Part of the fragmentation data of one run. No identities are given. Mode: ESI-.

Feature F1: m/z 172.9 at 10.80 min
    136.9 <100.0>

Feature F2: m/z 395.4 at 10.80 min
    395.4 <100.0>
    298.3 <16.3>

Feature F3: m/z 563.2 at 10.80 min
    126.9 <100.0>
    501.4 <24.8>
    116.9 <20.4>

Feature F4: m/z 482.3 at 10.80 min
    336.3 <100.0>
    126.9 <22.9>
    239.1 <22.4>

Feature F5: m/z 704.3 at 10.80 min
    642.6 <100.0>
    643.6 <35.4>
    641.6 <19.2>
    644.6 <10.2>
    702.6 <6.9>
    559.5 <6.4>
    644.5 <6.4>

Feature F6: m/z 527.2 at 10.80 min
    527.4 <100.0>
    336.3 <60.2>
    336.3 <54.8>
    116.9 <51.6>
    162.1 <46.2>

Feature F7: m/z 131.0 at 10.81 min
    100.9 <100.0>

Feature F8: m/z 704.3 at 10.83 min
    642.6 <100.0>
    643.6 <42.7>
    365.3 <16.3>
    312.3 <13.8>
    644.6 <12.9>
    643.6 <11.1>
    641.6 <9.9>
    643.5 <9.1>
    644.6 <7.3>
    328.3 <6.2>

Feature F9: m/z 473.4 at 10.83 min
    473.4 <100.0>
    457.3 <8.7>
    143.1 <5.3>
    473.4 <5.2>

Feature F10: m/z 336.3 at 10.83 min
    336.3 <100.0>
    336.3 <3.6>

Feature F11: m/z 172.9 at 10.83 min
    154.9 <100.0>

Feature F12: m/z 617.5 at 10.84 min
    363.2 <100.0>
    531.4 <91.2>
    601.5 <63.5>
    532.4 <30.1>
    116.9 <28.3>
    602.5 <26.9>
    617.5 <21.7>
    364.2 <15.4>
    533.4 <10.0>
    603.5 <9.2>
    126.9 <6.4>
    532.4 <5.2>
    381.2 <4.2>
    564.5 <4.1>

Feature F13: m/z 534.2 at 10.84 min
    473.4 <100.0>
    474.4 <44.2>
    126.9 <36.0>
    475.4 <15.6>
    534.4 <5.5>
    534.4 <4.6>
    219.1 <3.6>
    457.4 <3.5>
    196.8 <3.3>

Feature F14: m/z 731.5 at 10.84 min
    299.2 <100.0>
    669.6 <38.6>
    670.6 <33.2>
    126.9 <23.5>
    113.0 <18.1>
    255.2 <18.1>
    315.2 <16.1>
    315.2 <14.8>
    677.4 <12.8>

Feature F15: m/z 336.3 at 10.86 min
    336.3 <100.0>
    198.1 <1.5>

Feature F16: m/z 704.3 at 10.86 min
    642.6 <100.0>
    643.6 <46.6>
    312.3 <19.9>
    365.3 <19.1>
    126.9 <14.9>
    641.6 <11.1>
    644.6 <7.5>
    398.7 <6.2>

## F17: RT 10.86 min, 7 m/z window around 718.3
    312.3 <100.0>
    717.4 <40.3>
    313.3 <35.6>
    718.4 <26.5>
    715.6 <17.2>
    715.4 <15.6>
    718.3 <15.5>
    716.6 <13.6>
    1393.5 <9.4>
    719.3 <9.2>
    314.3 <8.5>
    716.4 <8.4>
    1316.4 <7.8>
    681.4 <7.4>
    299.2 <6.9>
    423.0 <6.5>
    720.3 <6.4>
    717.6 <5.7>

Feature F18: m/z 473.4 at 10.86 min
    473.4 <100.0>
    457.4 <8.9>
    219.1 <8.8>
    388.3 <5.6>
    387.3 <5.5>
    458.4 <5.0>

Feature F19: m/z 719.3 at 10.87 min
    312.3 <100.0>
    313.3 <28.6>
    299.2 <17.4>
    314.3 <7.3>
    682.4 <6.1>
    300.2 <5.9>

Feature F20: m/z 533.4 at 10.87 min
    473.4 <100.0>
    474.4 <35.0>
    533.4 <9.5>
    475.4 <6.4>
    126.9 <6.1>
    533.4 <4.5>

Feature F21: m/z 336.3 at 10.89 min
    336.3 <100.0>
    336.3 <2.6>

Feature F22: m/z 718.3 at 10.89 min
    312.3 <100.0>
    313.3 <31.7>
    681.4 <6.2>
    299.2 <5.9>
    284.3 <5.1>
    126.9 <4.9>
    716.4 <4.2>

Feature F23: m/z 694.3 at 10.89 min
    126.9 <100.0>
    694.4 <58.1>
    218.8 <35.0>
    677.4 <34.2>
    663.4 <33.3>
    471.3 <31.6>

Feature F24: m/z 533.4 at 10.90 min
    473.4 <100.0>
    474.4 <42.5>
    533.4 <10.1>
    475.4 <8.5>
    533.4 <7.0>
    126.9 <5.2>
    219.1 <2.2>
    476.4 <2.1>

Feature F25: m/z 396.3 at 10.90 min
    396.4 <100.0>
    336.3 <61.9>

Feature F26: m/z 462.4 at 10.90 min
    112.0 <100.0>
    462.4 <92.7>
    166.1 <62.5>
    184.1 <52.1>
    403.3 <8.1>

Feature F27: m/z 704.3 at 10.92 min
    642.6 <100.0>
    643.6 <34.5>
    312.3 <30.6>
    313.3 <21.8>
    644.6 <18.3>
    641.6 <14.7>
    702.5 <9.1>
    126.9 <9.0>
    657.6 <6.6>
    702.4 <6.6>

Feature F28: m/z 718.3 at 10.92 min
    312.3 <100.0>
    313.3 <19.6>
    299.2 <5.5>
    578.3 <4.2>
    681.4 <3.8>
    314.3 <2.9>
    283.0 <2.1>

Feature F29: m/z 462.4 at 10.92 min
    112.0 <100.0>
    462.4 <86.6>
    184.1 <76.0>
    166.1 <63.6>
    124.0 <17.4>
    167.1 <5.4>
    110.0 <4.4>
    185.1 <2.9>
    140.1 <2.2>

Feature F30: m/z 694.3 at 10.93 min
    283.3 <100.0>
    126.9 <92.7>
    358.1 <68.1>

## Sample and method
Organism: Asparagopsis taxiformis
MS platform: Bruker timsTOF
Study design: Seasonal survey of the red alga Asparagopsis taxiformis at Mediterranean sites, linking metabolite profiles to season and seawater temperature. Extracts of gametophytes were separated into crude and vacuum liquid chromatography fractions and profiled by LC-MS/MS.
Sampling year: 2021
Material: gametophyte thalli
Time: Summer
This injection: month: 8
Project: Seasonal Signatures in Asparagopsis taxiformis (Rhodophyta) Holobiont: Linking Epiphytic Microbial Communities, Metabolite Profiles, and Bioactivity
